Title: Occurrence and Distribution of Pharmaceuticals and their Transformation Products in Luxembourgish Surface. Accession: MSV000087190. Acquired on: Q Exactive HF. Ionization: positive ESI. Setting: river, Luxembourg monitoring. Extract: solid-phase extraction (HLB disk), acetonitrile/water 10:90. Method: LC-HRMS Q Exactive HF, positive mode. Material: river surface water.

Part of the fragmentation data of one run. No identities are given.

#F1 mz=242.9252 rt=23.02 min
62.9823 3
75.8881 4
105.0340 4
106.9509 19
109.1015 4
180.0633 100
197.0897 28

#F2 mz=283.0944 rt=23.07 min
62.9821 4
87.0086 2
88.0575 2
89.0600 8
102.8865 2
104.9865 2
142.9388 100
156.0452 3
223.0755 4
238.2757 3
251.1818 11
265.0600 3
283.0946 43

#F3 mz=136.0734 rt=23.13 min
55.9312 18
136.0759 100

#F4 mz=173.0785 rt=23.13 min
116.9664 5
130.9821 9
144.9977 10
145.1013 1
154.9818 1
155.0706 1
156.9978 5
159.0134 100
171.0136 1
173.0787 43

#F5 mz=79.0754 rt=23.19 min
61.0109 33
62.0187 8
62.9902 3
63.9979 100

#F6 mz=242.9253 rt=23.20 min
53.0123 2
83.9862 3
89.8926 3
105.0337 7
106.9507 24
159.1510 3
180.0634 100
197.0897 26
208.1960 3
208.2058 4
212.8268 3

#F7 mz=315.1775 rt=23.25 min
70.1026 1
86.0740 1
108.0813 1
135.0029 2
136.0619 4
142.9386 2
178.9458 18
179.0450 1
180.0630 2
200.2505 1
255.1566 1
283.0956 1
315.1772 100

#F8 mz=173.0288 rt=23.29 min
111.0442 1
116.9662 5
130.9820 10
141.0028 1
144.9978 11
154.9823 1
155.0706 1
156.9977 6
159.0133 100
173.0291 27

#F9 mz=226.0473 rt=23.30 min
63.0340 4
72.0444 3
76.0406 4
107.0494 5
119.1622 4
120.0557 10
147.8210 4
178.0613 5
180.1751 5
194.0221 4
212.0554 7
226.0478 100

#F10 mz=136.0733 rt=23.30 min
69.9000 18
106.1450 19
108.0812 19
136.0756 100

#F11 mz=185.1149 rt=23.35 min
82.0517 4
88.9013 4
107.0259 4
110.9049 4
129.0186 6
143.0860 5
157.1013 12
185.1152 100

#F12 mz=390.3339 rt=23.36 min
84.0644 2
115.9191 2
120.9892 2
153.1246 2
192.7831 2
293.8875 2
319.9288 2
326.8936 2
349.0033 2
360.3239 100
390.3316 3

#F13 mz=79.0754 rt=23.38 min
61.0109 33
62.0187 9
62.9901 4
63.9979 100

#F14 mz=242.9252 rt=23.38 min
57.9223 3
62.9819 4
73.9864 3
81.0701 4
82.9589 3
102.1317 4
105.0338 4
106.9508 23
127.9365 3
147.0496 3
148.1167 3
149.1419 3
174.1527 3
180.0632 100
197.0893 23
209.8640 5
215.1066 5

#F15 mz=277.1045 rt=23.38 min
67.0049 5
69.0700 6
96.0446 7
127.0389 4
141.9936 4
151.8046 5
199.0178 5
277.1047 100

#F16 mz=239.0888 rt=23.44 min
89.0600 4
158.9766 3
170.9796 19
195.1046 4
239.0894 100

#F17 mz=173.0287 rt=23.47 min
80.9450 1
111.0443 1
116.9664 6
129.0547 1
130.9820 10
141.0027 1
144.9977 10
154.9820 2
155.0704 2
156.9978 5
159.0134 100
173.0291 24

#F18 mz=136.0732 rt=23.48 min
74.8736 13
90.0245 13
136.0759 100

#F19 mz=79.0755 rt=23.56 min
61.0109 33
62.0187 9
62.9901 3
63.9980 100

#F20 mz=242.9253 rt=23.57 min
68.0647 4
100.8789 3
105.0339 7
106.9509 19
131.9015 3
180.0634 100
197.0900 30
215.1085 5

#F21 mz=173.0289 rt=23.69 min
111.0444 1
116.9663 6
126.9873 1
130.9820 9
141.0030 2
144.9976 11
155.0704 2
156.9977 6
159.0134 100
173.0291 26

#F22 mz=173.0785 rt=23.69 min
101.0601 1
111.0444 1
116.9664 5
130.9821 10
141.0029 1
144.9977 11
154.9820 1
156.9977 6
159.0134 100
171.0132 1
173.0787 49

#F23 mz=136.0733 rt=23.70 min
88.0052 19
136.0759 100

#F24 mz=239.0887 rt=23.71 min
89.0598 3
90.9768 3
127.0904 3
170.9798 14
180.0641 3
211.0124 3
225.0280 3
225.0546 5
239.0895 100

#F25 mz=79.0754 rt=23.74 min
61.0109 34
62.0187 9
62.9902 3
63.9980 100

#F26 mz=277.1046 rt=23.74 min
58.9927 5
60.9901 5
62.9820 7
69.0700 5
79.9867 6
96.0444 7
136.8425 5
200.8810 6
209.1511 6
209.1608 8
264.9522 5
277.1030 100

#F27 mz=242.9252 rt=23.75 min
76.0644 5
105.0337 10
106.9508 32
140.1296 5
180.0633 100
197.0899 30
207.9579 14

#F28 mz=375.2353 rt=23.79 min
62.9819 1
89.0592 1
94.1078 1
176.0641 1
211.0111 1
303.1776 1
317.1924 1
333.2489 1
375.2353 100

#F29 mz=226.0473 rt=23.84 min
81.0700 3
97.1015 4
194.0224 4
194.1160 5
207.7693 12
226.0476 100

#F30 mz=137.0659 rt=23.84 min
75.0493 56
77.9915 55
82.1170 59
94.0988 53
95.0858 100
111.0551 61
120.9263 56

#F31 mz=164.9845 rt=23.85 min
68.9823 3
86.9928 5
91.0242 2
101.0085 10
105.0035 13
119.0191 100
123.0139 4
133.0348 34
137.0297 33
151.0453 10

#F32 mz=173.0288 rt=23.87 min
80.9452 1
111.0444 1
116.9663 5
130.9820 10
141.0029 1
144.9977 10
154.9823 1
155.0704 1
156.9977 6
159.0134 100
171.0134 1
173.0291 25

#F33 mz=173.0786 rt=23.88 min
111.0443 2
116.9663 4
130.9820 10
141.0028 1
144.9977 11
154.9820 1
155.0704 1
156.9977 6
159.0134 100
171.0135 1
173.0787 43

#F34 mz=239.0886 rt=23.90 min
79.9627 2
89.0600 2
90.9767 3
138.9947 3
170.9796 13
195.1049 3
207.1003 3
211.0129 4
239.0896 100

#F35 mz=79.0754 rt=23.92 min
61.0109 34
62.0187 8
62.9901 3
63.9979 100

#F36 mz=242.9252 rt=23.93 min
52.9989 4
59.0542 4
60.0330 4
74.9787 4
82.0653 4
83.0195 4
105.0338 8
106.9509 25
180.0633 100
197.0899 30
209.1571 9

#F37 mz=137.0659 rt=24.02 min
67.0542 75
82.0874 69
92.9637 68
95.0858 100
126.9582 63

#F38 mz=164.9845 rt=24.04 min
68.9823 2
86.9928 6
91.0243 1
101.0085 13
105.0034 12
119.0191 100
123.0139 3
133.0347 31
137.0297 29
151.0453 10

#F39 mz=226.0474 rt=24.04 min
52.9464 3
54.0410 4
113.8507 4
120.0560 8
141.1659 4
180.1743 5
226.0476 100

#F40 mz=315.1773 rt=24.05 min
62.9819 2
82.9455 1
84.0808 1
136.0618 5
178.9460 16
180.0628 2
210.9445 1
227.0930 1
243.1206 1
311.0280 1
315.1773 100
